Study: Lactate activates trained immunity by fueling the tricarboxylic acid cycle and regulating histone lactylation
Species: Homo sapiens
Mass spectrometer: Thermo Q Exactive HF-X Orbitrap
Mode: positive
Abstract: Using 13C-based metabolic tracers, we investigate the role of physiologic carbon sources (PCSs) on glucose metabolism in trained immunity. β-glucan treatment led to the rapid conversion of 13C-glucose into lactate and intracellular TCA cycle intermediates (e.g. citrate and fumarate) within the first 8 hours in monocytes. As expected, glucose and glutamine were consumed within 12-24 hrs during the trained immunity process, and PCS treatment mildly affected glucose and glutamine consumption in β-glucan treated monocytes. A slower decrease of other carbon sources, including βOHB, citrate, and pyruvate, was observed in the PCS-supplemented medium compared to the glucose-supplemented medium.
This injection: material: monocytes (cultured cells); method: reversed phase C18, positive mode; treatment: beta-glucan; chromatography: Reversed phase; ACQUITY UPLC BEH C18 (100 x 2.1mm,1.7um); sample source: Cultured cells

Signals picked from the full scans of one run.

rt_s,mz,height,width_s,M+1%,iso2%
764,158.0125,5.2e4,7,-,-
764,253.9278,4.2e4,7,-,-
766,391.7422,3.0e5,7,48,-
766,233.0348,1.1e5,8,-,-
766,312.0826,1.1e5,11,-,-
766,289.0800,9.6e4,10,-,-
766,247.0141,9.3e4,10,-,-
766,234.9210,7.8e4,13,-,-
766,280.9148,7.8e4,17,-,-
766,396.8457,6.7e4,7,-,-
766,361.1819,6.5e4,7,-,-
766,294.9295,5.1e4,13,-,-
767,206.0110,3.1e5,10,-,-
767,295.9018,2.4e5,10,-,-
767,387.7578,2.2e5,8,38,-
767,281.8862,1.8e5,11,-,-
767,246.9048,1.7e5,10,-,-
767,280.9038,1.2e5,9,-,-
767,399.7684,9.9e4,10,-,-
767,352.8561,7.3e4,7,-,-
767,399.7578,6.1e4,10,-,-
767,381.7999,4.4e4,16,-,-
769,162.9688,3.2e5,9,-,-
769,380.8284,3.2e5,6,-,-
769,297.0661,3.2e5,8,29,-
769,304.9277,3.1e5,13,-,-
769,306.8942,3.0e5,6,-,-
769,265.8730,2.9e5,6,-,-
769,247.9288,2.9e5,10,-,-
769,286.9305,2.7e5,8,-,-
769,176.9845,2.7e5,9,-,-
769,305.8989,2.7e5,6,-,-
769,229.0036,2.6e5,8,-,-
769,205.0159,2.6e5,9,-,-
769,286.8914,2.5e5,8,-,-
769,186.0052,2.5e5,8,-,-
769,236.8780,2.4e5,6,-,-
769,158.9579,2.4e5,8,-,-
769,285.8931,2.4e5,6,-,-
769,333.9303,2.3e5,6,-,-
